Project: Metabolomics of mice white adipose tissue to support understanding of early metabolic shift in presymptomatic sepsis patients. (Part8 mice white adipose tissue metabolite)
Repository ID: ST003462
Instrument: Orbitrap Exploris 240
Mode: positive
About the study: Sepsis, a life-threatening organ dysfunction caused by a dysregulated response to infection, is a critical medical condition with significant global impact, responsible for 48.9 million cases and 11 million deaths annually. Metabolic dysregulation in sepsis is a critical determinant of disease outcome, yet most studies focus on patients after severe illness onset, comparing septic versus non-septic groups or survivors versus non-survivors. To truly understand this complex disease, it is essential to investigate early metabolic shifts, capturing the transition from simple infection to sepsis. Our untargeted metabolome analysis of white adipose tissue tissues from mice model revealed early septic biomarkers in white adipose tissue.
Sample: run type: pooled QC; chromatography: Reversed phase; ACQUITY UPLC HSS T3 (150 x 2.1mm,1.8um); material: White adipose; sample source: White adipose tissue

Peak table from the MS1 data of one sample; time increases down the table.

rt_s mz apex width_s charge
577 644.494 2.0e5 4 -
577 341.172 1.8e5 3 -
577 127.075 7.6e4 22 -
578 320.243 1.6e5 6 -
578 237.185 8.1e4 7 -
578 433.274 3.5e5 9 2
578 241.216 2.2e5 6 -
578 253.180 7.9e4 9 -
579 387.274 2.3e5 5 -
579 579.426 1.9e5 9 -
579 452.280 1.7e5 10 -
579 768.479 1.5e5 4 -
579 298.347 1.1e5 4 -
579 380.301 8.5e4 3 -
580 231.159 8.0e5 5 1
580 375.290 5.2e5 4 2
580 199.133 2.2e5 5 -
580 139.112 2.2e5 5 -
580 227.164 2.0e5 11 -
580 277.180 1.0e5 105 -
580 366.777 1.0e5 3 -
580 249.206 9.0e4 35 -
580 244.191 8.8e4 11 -
580 111.080 8.4e4 7 -
581 318.264 6.2e5 7 1
581 397.304 4.2e5 5 2
581 325.178 2.2e5 7 -
581 332.279 1.4e5 5 -
581 115.039 1.4e5 6 -
581 541.336 1.4e5 9 -
581 535.336 9.7e4 5 -
581 327.078 9.1e4 93 -
582 496.306 2.3e5 10 -
582 301.216 1.8e5 5 -
582 419.818 1.3e5 3 2
582 213.185 1.0e5 13 -
582 109.065 9.3e4 8 -
582 86.060 8.6e4 80 -
582 557.414 1.8e5 12 -
582 237.221 8.6e4 9 -
582 193.970 7.7e4 19 -
583 628.384 7.9e5 9 1
583 441.330 1.5e5 3 -
584 593.442 2.9e5 18 2
584 649.304 9.5e4 39 -
584 548.452 9.4e4 72 -
584 579.362 9.4e4 8 -
584 481.817 7.8e4 9 -
584 323.916 7.6e4 14 -
584 584.358 5.3e5 9 1
584 540.332 4.3e5 10 -
584 372.347 3.9e5 4 -
584 394.329 2.1e5 3 -
584 177.112 2.0e5 5 -
584 557.915 1.2e5 9 -
584 441.298 8.1e4 28 -
584 193.159 7.4e4 4 -
585 449.318 3.3e5 4 -
585 99.044 9.3e4 28 -
585 465.292 8.4e4 3 -
585 193.122 8.0e4 24 -
585 103.075 7.9e4 27 -
586 391.314 1.7e5 4 -
586 337.272 9.0e4 42 -
586 174.962 8.5e4 24 -
586 115.038 1.1e5 3 -
586 213.160 8.3e4 48 -
587 343.295 2.3e5 6 -
587 535.902 8.9e4 9 -
587 297.279 8.6e4 107 -
588 267.194 1.7e5 6 -
588 556.442 9.0e4 3 -
588 609.882 8.5e4 8 -
588 406.121 2.2e5 5 -
589 227.201 3.0e5 5 -
589 209.190 1.9e5 5 -
589 557.348 8.8e4 18 -
589 316.285 8.3e4 4 -
589 225.185 7.8e4 16 -
589 535.336 7.6e4 10 -
590 244.227 1.1e5 24 -
590 97.101 8.2e4 19 -
590 207.159 7.4e4 4 -
590 98.079 7.4e4 12 -
590 380.301 7.4e4 19 -
591 339.214 9.8e4 3 -
591 139.075 7.3e4 15 -
592 383.141 2.6e5 4 -
592 571.429 2.6e5 17 -
592 214.217 2.4e5 4 -
592 299.222 1.4e5 4 -
592 240.232 9.6e4 4 -
592 115.039 1.4e5 3 -
593 301.237 1.5e5 4 -
593 535.400 1.3e5 14 -
593 189.112 1.2e5 37 -
593 397.272 8.6e4 30 -
593 257.248 7.3e4 15 -
594 494.324 5.4e5 4 1
594 326.147 8.2e4 5 -
594 343.332 7.0e5 4 1
594 571.931 1.6e5 22 2
594 233.190 8.3e4 10 -
594 659.481 7.6e4 5 -
594 653.406 7.4e4 6 -
595 289.237 1.7e5 5 -
595 311.219 1.4e5 8 -
595 513.387 1.2e5 13 -
595 315.134 8.2e4 26 -
596 658.474 9.1e4 3 -
596 153.127 7.2e4 14 -
596 215.126 7.2e4 5 -
597 285.242 3.2e5 9 -
597 412.378 2.0e5 4 -
597 356.352 1.4e5 4 -
597 127.112 1.3e5 8 -
597 614.447 1.1e5 4 -
597 237.221 8.3e4 14 -
597 528.768 7.9e4 20 -
598 329.211 2.0e5 4 -
598 276.290 1.6e5 3 -
598 243.195 1.6e5 8 -
598 570.421 1.4e5 4 -
598 568.340 8.1e5 4 1
598 446.801 9.1e4 15 -
598 295.226 7.4e4 7 -
599 223.064 3.0e5 5 -
599 526.395 2.0e5 4 -
599 167.055 1.9e5 3 -
599 482.369 1.6e5 3 -
599 631.393 9.4e4 28 -
599 131.070 8.3e4 29 -
599 253.180 8.1e4 82 -
599 249.206 7.9e4 34 -
600 371.101 4.5e5 4 1
600 480.157 4.3e5 4 1
600 445.120 3.7e5 4 1
600 297.082 3.2e5 4 -
600 438.343 1.3e5 3 -
600 526.431 7.2e4 21 -
601 619.528 7.6e4 29 -
601 261.242 7.5e4 9 -
602 566.322 9.7e4 3 -
602 491.374 9.2e4 11 -
602 542.321 2.3e5 4 -
602 400.342 1.3e5 4 -
602 467.875 7.4e4 15 -
602 193.970 7.2e4 7 -
603 294.240 2.7e5 5 -
603 358.241 1.7e5 7 -
603 367.251 1.6e5 4 -
603 587.868 8.3e4 5 -
603 143.107 8.2e4 8 -
603 323.916 8.0e4 17 -
603 353.230 3.7e5 8 -
603 309.241 1.2e5 33 -
603 206.089 1.1e5 124 -
603 359.243 9.4e4 49 -
603 237.185 9.1e4 22 -
604 398.232 1.0e5 4 -
604 285.298 7.4e4 16 -
605 535.335 1.0e5 69 -
605 136.062 9.0e4 169 -
605 579.362 8.9e4 5 -
605 564.359 7.6e4 8 -
605 143.070 7.3e4 38 -
605 223.169 8.6e4 30 -
605 70.073 8.3e4 14 -
606 549.416 2.0e5 20 -
606 701.410 8.5e4 30 -
606 289.274 8.0e4 7 -
607 115.039 1.3e5 7 -
607 348.274 9.4e4 9 -
607 87.085 1.9e5 5 -
607 517.778 7.6e4 15 -
608 360.362 1.5e5 5 -
608 135.117 8.5e4 41 -
609 250.214 1.5e5 3 -
609 557.348 8.3e4 10 -
609 121.954 7.4e4 16 -
610 549.918 1.3e5 19 -
610 99.080 8.4e4 50 -
611 321.240 1.2e5 11 -
611 521.326 1.1e5 7 -
611 70.065 7.5e4 11 -
611 257.247 7.2e4 19 -
612 299.258 7.6e5 11 1
612 313.274 5.3e5 11 1
612 507.793 9.7e4 30 -
612 190.988 7.9e4 42 -
613 586.453 7.9e4 3 -
613 508.340 1.0e5 3 -
614 387.322 1.1e5 3 -
614 542.426 9.0e4 3 -
615 498.400 9.1e4 3 -
615 261.242 5.9e5 4 1
615 455.288 8.8e4 16 -
615 183.174 8.6e4 82 -
616 320.316 2.5e5 5 -
616 303.289 1.6e5 6 -
616 568.340 1.5e5 4 -
616 383.246 1.2e5 3 -
616 454.374 1.0e5 3 -
616 183.138 9.3e4 10 -
616 427.210 8.9e4 3 -
616 358.240 8.7e4 3 -
616 365.303 8.6e4 7 -
616 89.071 8.1e4 79 -
616 446.801 7.9e4 14 -
617 326.269 1.6e5 9 -
617 115.039 1.4e5 27 -
617 296.899 8.6e4 71 -
617 213.185 8.2e4 51 -
617 268.227 8.0e4 18 -
617 495.224 7.3e4 38 -
617 363.172 7.1e5 5 1
617 385.154 3.9e5 4 -
617 283.263 3.6e5 122 1
617 311.295 1.6e5 8 -
617 394.214 1.5e5 3 -
617 305.269 1.4e5 4 -
617 527.904 1.1e5 20 -
617 410.348 9.3e4 3 -
617 400.273 8.7e4 3 -
617 172.170 8.5e4 5 -
617 624.236 8.5e4 50 -
617 467.301 7.5e4 7 -
618 207.159 8.5e4 26 -
619 325.235 1.0e5 14 -
619 135.080 9.6e4 7 -
619 281.210 7.9e4 7 -
619 225.185 7.7e4 16 -
619 139.075 7.6e4 29 -
619 285.206 8.3e4 3 -
619 246.178 7.8e4 28 -
619 399.272 7.5e4 6 -
619 278.247 7.3e4 19 -
619 440.267 7.3e4 5 -
620 370.295 1.9e5 7 -
620 345.257 7.7e4 3 -
620 590.426 7.5e4 6 -
621 265.253 8.8e4 6 -
621 143.107 7.5e4 31 -
621 544.340 3.4e5 5 1
621 414.322 1.2e5 9 -
622 517.779 8.5e4 12 -
622 760.462 7.9e4 29 -
623 502.374 7.9e4 6 -
623 230.890 7.8e4 14 -
623 97.101 7.7e4 22 -
623 527.403 1.8e5 16 -
623 557.348 9.4e4 9 -
623 609.881 8.3e4 15 -
623 318.264 8.1e4 8 -
623 88.022 7.6e4 8 -
623 326.147 7.3e4 13 -
624 520.340 5.3e5 5 1
624 343.296 7.6e4 11 -
624 458.348 8.5e4 6 -
624 653.407 7.5e4 11 -
625 463.343 1.0e5 5 -
625 472.780 9.7e4 78 -
625 321.240 8.9e4 4 -
625 284.267 7.4e4 15 -
626 441.330 1.3e5 3 -
626 199.126 7.8e4 27 -
627 265.253 8.5e4 12 -
627 197.117 8.0e4 21 -
627 237.221 7.6e4 18 -
628 364.342 6.8e5 5 1
628 111.080 7.9e4 82 -
628 172.170 7.7e4 5 -
628 371.101 8.4e5 5 1
628 471.236 6.5e5 5 1
628 444.299 4.0e5 5 -
628 449.254 3.9e5 5 1
628 487.210 2.2e5 5 -
628 403.127 2.1e5 5 -
628 347.316 2.1e5 5 -
628 355.070 1.0e5 4 -
628 587.868 8.9e4 34 -
628 701.410 8.6e4 21 -
628 70.073 7.5e4 18 -
629 467.301 8.1e4 5 -
629 150.112 7.6e4 4 -
629 73.969 7.4e4 5 -
630 415.211 7.7e4 11 -
630 131.070 7.3e4 18 -
631 228.232 4.2e5 6 1
631 732.547 2.0e5 5 -
632 314.268 1.6e5 5 -
632 689.525 1.3e5 5 -
632 505.390 1.7e5 18 2
632 532.710 8.6e4 17 -
632 479.371 7.8e4 19 -
633 579.362 9.0e4 27 -
634 645.498 1.4e5 5 -
634 631.393 8.4e4 20 -
634 615.455 7.7e4 7 -
634 103.075 7.6e4 27 -
634 279.232 1.5e5 16 -
634 399.347 8.2e4 5 -
634 386.135 7.5e4 10 -
635 600.468 4.7e5 6 -
635 570.458 7.6e4 8 -
636 241.216 2.0e5 6 -
636 391.342 1.5e5 4 -
636 384.194 1.2e5 4 -
636 331.889 8.0e4 5 -
636 571.428 7.8e4 7 -
636 408.368 7.2e5 5 1
636 556.442 5.6e5 5 1
636 379.238 4.7e5 5 1
636 515.263 4.2e5 5 1
636 250.086 3.2e5 5 -
636 362.211 2.1e5 5 -
636 531.236 1.4e5 5 -
636 572.454 1.2e5 3 -
636 413.324 1.0e5 3 -
636 463.342 7.9e4 7 -
636 258.243 7.8e4 3 -
636 495.224 7.5e4 13 -
637 493.281 3.1e5 5 1
637 109.065 8.6e4 49 -
638 546.355 1.4e5 4 -
638 771.477 1.0e5 5 -
638 457.400 8.5e4 3 -
638 193.122 7.7e4 28 -
638 172.133 8.5e5 7 1
638 194.115 6.7e5 5 -
638 173.117 2.5e5 6 -
638 513.418 1.8e5 11 -
638 352.246 1.2e5 3 -
638 441.330 1.1e5 8 -
638 115.037 1.0e5 30 -
638 135.080 1.0e5 8 -
638 97.101 8.9e4 13 -
638 93.070 7.9e4 8 -
639 303.253 9.2e5 4 1
639 285.242 7.3e5 5 1
639 188.128 2.5e5 5 -
639 341.209 1.5e5 4 -
639 469.393 1.3e5 9 -
639 189.112 1.1e5 24 -
639 320.279 1.1e5 3 -
639 491.309 9.4e4 45 -
639 187.133 8.9e4 43 -
639 211.206 8.4e4 3 -
639 223.169 7.8e4 29 -
639 820.599 7.3e4 3 -
640 776.573 1.0e5 16 -
640 144.983 9.5e4 68 -
640 350.947 8.0e4 4 -
640 749.463 1.9e5 6 2
640 213.160 8.4e4 12 -
642 679.341 9.8e4 74 -
642 727.450 1.9e5 5 2
642 73.969 7.3e4 5 -
643 261.221 1.8e5 5 -
643 253.142 8.0e4 91 -
643 716.437 7.3e4 23 -
644 452.395 9.3e5 5 1
644 532.351 8.8e5 5 1
644 688.521 2.7e5 5 1
644 401.338 2.0e5 5 -
644 457.350 1.5e5 5 -
644 559.289 1.4e5 5 -
644 514.377 1.2e5 10 -
644 705.437 3.3e5 5 2
644 557.348 1.1e5 19 -
644 513.322 9.1e4 6 -
644 492.364 8.0e4 9 -
644 481.818 7.7e4 4 -
644 158.962 7.7e4 9 -
645 644.494 4.1e5 6 -
645 257.248 8.3e4 12 -
646 744.455 9.5e4 6 -
646 207.159 8.4e4 7 -
646 380.301 7.8e4 7 -
646 683.424 3.6e5 7 2
646 115.039 1.6e5 30 -
646 354.270 8.1e4 128 -
647 653.407 7.3e4 14 -
648 661.411 5.8e5 5 2
648 601.471 1.6e5 5 -
648 85.101 8.0e4 14 -
648 139.075 7.3e4 6 -
648 319.284 9.0e4 26 -
650 639.398 6.9e5 5 2
650 483.377 1.2e5 15 -
650 470.351 9.9e4 8 -
650 512.416 6.2e5 6 -
650 368.425 3.4e5 70 -
650 661.312 2.9e5 99 -
650 369.384 8.4e4 6 -
650 331.889 7.7e4 7 -
651 496.421 9.2e5 5 1
651 617.385 8.1e5 6 2
651 576.378 4.0e5 5 -
651 281.247 1.4e5 18 -
